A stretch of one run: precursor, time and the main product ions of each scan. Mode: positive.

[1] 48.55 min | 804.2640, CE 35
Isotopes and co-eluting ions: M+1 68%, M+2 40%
m/z 265.199  11.4; 267.104  12.3; 281.115  88.0; 296.910  19.3; 341.087  30.0; 355.129  24.2; 370.939  41.7; 388.679  10.8; 429.108  49.9; 445.039  38.1; 502.933  100.0; 518.553  12.9; 740.171  14.9; 740.935  11.7

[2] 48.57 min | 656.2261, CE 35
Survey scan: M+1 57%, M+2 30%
m/z 207.145  13.6; 223.128  24.1; 267.059  8.9; 281.146  4.7; 296.950  7.1; 355.067  54.8; 356.180  7.5; 370.967  100.0; 372.021  11.6; 428.989  7.0; 444.927  43.1; 445.957  7.0; 591.428  3.8; 592.861  18.3

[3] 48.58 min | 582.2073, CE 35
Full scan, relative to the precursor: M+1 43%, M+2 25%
m/z 207.133  2.2; 223.116  3.8; 281.008  2.3; 296.943  1.9; 355.157  16.7; 370.989  100.0; 445.014  1.2; 502.910  1.1; 518.224  1.9; 518.885  10.0; 536.371  1.7

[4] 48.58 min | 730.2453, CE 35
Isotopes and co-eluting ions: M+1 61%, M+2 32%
m/z 223.115  14.0; 267.249  16.7; 281.111  17.2; 297.030  12.4; 341.114  24.4; 355.059  28.7; 370.972  49.2; 429.089  100.0; 444.978  74.9; 518.908  7.0; 665.813  4.9; 666.489  15.8; 683.963  7.0; 711.883  4.2

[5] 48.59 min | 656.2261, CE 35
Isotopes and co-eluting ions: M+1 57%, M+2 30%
m/z 207.124  13.3; 208.141  9.7; 223.085  36.7; 224.106  17.6; 267.064  15.0; 335.418  17.1; 355.061  56.0; 356.140  58.8; 371.089  93.4; 372.044  100.0; 430.060  15.2; 444.828  22.7; 445.964  56.0; 593.671  33.6

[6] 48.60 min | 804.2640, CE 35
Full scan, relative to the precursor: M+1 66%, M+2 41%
m/z 267.105  14.6; 281.117  100.0; 297.119  11.9; 325.100  11.5; 341.020  25.7; 355.220  35.3; 370.946  50.4; 429.145  37.9; 444.984  51.0; 502.945  95.9; 518.631  24.1; 591.410  13.0; 740.027  15.5; 740.655  35.8

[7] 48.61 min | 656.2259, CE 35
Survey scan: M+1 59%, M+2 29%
m/z 207.086  14.1; 223.156  24.2; 267.103  8.6; 281.078  6.4; 297.065  5.3; 355.122  50.0; 356.109  8.1; 370.994  100.0; 371.974  10.0; 429.062  5.6; 444.912  38.1; 445.893  6.2; 591.350  4.6; 593.050  18.2

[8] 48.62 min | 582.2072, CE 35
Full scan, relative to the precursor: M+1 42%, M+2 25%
m/z 207.227  2.2; 223.165  4.6; 281.028  2.5; 296.994  1.7; 355.117  16.9; 370.966  100.0; 444.904  2.1; 518.779  12.0; 536.145  2.4

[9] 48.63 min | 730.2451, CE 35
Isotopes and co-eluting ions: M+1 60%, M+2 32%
m/z 223.251  9.7; 250.990  4.4; 267.143  11.2; 281.126  18.5; 297.048  12.9; 341.033  21.3; 355.133  37.4; 370.932  47.6; 429.081  100.0; 444.995  72.9; 518.511  6.5; 666.218  19.2; 666.943  7.4; 683.795  7.5

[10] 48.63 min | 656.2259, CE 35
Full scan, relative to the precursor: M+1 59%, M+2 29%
m/z 207.087  14.3; 208.009  8.8; 223.057  24.0; 224.032  13.7; 266.990  11.1; 355.133  45.7; 356.098  52.0; 370.964  67.9; 371.926  100.0; 429.220  8.7; 445.192  30.8; 446.074  45.4; 592.854  6.9; 593.806  25.9

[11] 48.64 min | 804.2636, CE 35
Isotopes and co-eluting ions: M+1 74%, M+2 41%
m/z 249.050  15.1; 267.088  20.1; 281.178  100.0; 296.950  18.3; 325.210  15.0; 341.151  28.8; 355.048  35.4; 370.976  61.7; 428.975  67.9; 444.949  56.9; 502.929  82.5; 518.839  17.1; 740.148  38.5; 740.935  17.6

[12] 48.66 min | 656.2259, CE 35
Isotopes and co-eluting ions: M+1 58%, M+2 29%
m/z 207.158  11.9; 223.081  24.5; 267.051  10.6; 281.067  6.2; 296.990  6.1; 355.080  53.6; 356.137  7.6; 370.930  100.0; 371.949  12.2; 429.041  7.9; 444.889  41.0; 445.999  5.5; 592.627  22.1; 610.195  4.6

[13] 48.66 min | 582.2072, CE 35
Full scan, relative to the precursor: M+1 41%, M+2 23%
m/z 207.106  2.2; 223.132  3.3; 281.227  1.7; 297.105  1.5; 355.094  14.2; 370.998  100.0; 444.941  2.8; 518.803  11.0; 535.841  1.4

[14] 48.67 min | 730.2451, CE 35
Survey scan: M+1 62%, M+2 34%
m/z 207.069  5.6; 223.170  8.2; 267.091  10.4; 281.188  14.9; 296.987  7.7; 341.132  18.3; 355.104  24.2; 370.899  37.9; 429.034  100.0; 444.361  10.0; 445.082  56.1; 518.941  8.9; 666.258  18.3; 666.880  7.2

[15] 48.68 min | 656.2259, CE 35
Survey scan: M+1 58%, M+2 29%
m/z 207.019  13.3; 223.144  21.8; 224.125  15.0; 267.079  13.2; 355.099  40.0; 356.107  51.5; 370.991  78.1; 372.010  100.0; 430.053  9.5; 445.084  21.1; 446.057  41.1; 593.265  15.0; 593.949  16.9; 611.183  9.7

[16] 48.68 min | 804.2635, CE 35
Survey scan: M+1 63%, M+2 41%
m/z 264.921  16.3; 267.140  22.0; 281.134  100.0; 296.946  11.0; 298.803  19.0; 341.105  25.1; 355.133  35.2; 371.014  61.4; 429.009  51.8; 444.767  38.5; 502.907  98.7; 518.843  19.7; 740.608  33.1; 758.114  9.1

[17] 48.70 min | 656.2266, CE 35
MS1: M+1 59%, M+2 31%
m/z 207.113  13.3; 223.089  23.6; 267.009  10.7; 281.152  5.1; 297.142  5.6; 355.115  54.7; 356.079  7.1; 370.965  100.0; 371.953  11.6; 428.968  7.2; 444.917  41.9; 445.913  4.6; 592.606  20.9; 609.223  4.7

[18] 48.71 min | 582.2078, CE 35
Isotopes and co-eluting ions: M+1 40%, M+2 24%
m/z 207.132  1.6; 223.082  4.6; 281.131  2.6; 297.061  1.8; 355.140  16.9; 370.999  100.0; 444.871  1.8; 502.922  1.1; 518.849  11.5; 535.761  1.1; 537.132  1.0

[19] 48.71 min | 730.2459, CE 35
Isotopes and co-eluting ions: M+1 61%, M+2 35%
m/z 223.147  11.6; 250.967  3.7; 267.023  19.8; 281.127  12.6; 296.992  12.1; 341.000  29.9; 355.063  31.7; 371.042  50.5; 428.999  100.0; 444.895  76.9; 518.774  8.2; 665.766  6.3; 666.708  22.4; 683.864  11.3

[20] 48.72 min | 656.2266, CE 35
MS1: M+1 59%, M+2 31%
m/z 207.047  16.9; 208.150  10.8; 223.096  30.5; 224.217  15.9; 267.044  14.8; 349.413  11.1; 355.078  45.0; 356.204  53.3; 370.951  100.0; 372.019  87.8; 429.951  14.7; 444.868  26.8; 445.932  48.8; 593.894  21.5

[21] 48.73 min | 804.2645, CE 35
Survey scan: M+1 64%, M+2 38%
m/z 265.150  11.1; 267.116  12.8; 281.210  100.0; 296.702  7.7; 325.117  10.5; 340.995  21.4; 355.268  27.5; 371.074  28.9; 429.013  39.6; 445.020  24.8; 502.808  73.1; 518.791  14.0; 740.133  18.2; 740.940  9.0

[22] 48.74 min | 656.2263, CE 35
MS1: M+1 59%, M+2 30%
m/z 207.134  13.7; 223.143  26.5; 267.038  9.0; 281.229  7.1; 297.146  5.3; 355.093  52.8; 356.231  6.3; 370.987  100.0; 372.021  11.2; 429.007  7.2; 444.986  38.2; 445.902  4.7; 592.739  16.6; 609.314  4.8

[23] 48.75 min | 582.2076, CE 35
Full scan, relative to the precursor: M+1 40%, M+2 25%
m/z 207.061  2.5; 223.150  4.3; 281.174  2.4; 296.921  1.5; 355.165  13.5; 370.942  100.0; 445.022  2.2; 502.971  1.2; 518.805  9.5; 536.578  1.3

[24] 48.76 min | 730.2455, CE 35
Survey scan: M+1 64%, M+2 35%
m/z 223.078  9.2; 267.105  12.4; 281.141  19.7; 296.931  11.9; 341.095  19.7; 355.046  28.4; 358.378  4.8; 370.937  47.9; 428.944  100.0; 444.998  69.6; 518.987  5.4; 666.336  18.7; 684.438  10.5; 711.847  5.4

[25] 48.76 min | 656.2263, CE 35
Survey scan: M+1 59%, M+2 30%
m/z 207.091  14.3; 208.090  8.4; 223.053  26.9; 224.132  11.1; 267.032  11.0; 355.066  42.8; 356.093  50.4; 370.984  83.9; 372.068  100.0; 430.187  11.8; 445.017  25.3; 446.124  40.1; 593.537  32.0; 611.267  8.8

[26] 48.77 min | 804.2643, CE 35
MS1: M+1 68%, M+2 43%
m/z 249.182  11.8; 267.072  16.2; 281.098  100.0; 297.036  9.1; 298.710  10.1; 341.204  16.5; 355.079  37.3; 370.902  53.3; 428.984  31.7; 444.926  34.3; 502.954  88.9; 518.846  14.3; 739.765  13.8; 740.611  34.9

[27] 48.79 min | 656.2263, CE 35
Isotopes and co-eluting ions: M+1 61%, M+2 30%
m/z 207.144  10.9; 223.033  25.8; 267.051  8.6; 281.139  4.8; 296.905  4.9; 355.122  51.6; 356.139  6.3; 370.948  100.0; 371.936  9.5; 428.944  7.1; 444.898  36.3; 446.046  5.1; 591.778  4.4; 592.747  16.3

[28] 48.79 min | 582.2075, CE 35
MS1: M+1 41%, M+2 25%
m/z 207.132  1.5; 223.127  4.2; 281.147  2.4; 355.098  18.4; 370.972  100.0; 445.060  1.8; 518.295  2.4; 518.967  8.9; 536.165  1.9

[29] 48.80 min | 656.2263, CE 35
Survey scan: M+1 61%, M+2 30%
m/z 207.129  15.7; 208.129  8.3; 223.050  27.7; 224.122  14.1; 267.103  13.0; 335.405  11.6; 355.094  51.5; 356.125  62.2; 371.130  100.0; 371.977  99.5; 429.979  15.1; 444.934  23.2; 446.012  45.7; 593.604  31.8

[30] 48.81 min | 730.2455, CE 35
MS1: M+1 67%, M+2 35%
m/z 207.105  5.3; 223.102  10.0; 267.181  18.1; 281.162  15.8; 297.001  13.9; 341.081  21.6; 355.096  34.4; 371.089  45.3; 429.098  100.0; 444.942  74.6; 518.971  4.6; 665.837  7.5; 666.492  19.8; 711.434  6.7

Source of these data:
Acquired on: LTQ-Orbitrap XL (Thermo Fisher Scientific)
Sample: a blank or control run
Dataset: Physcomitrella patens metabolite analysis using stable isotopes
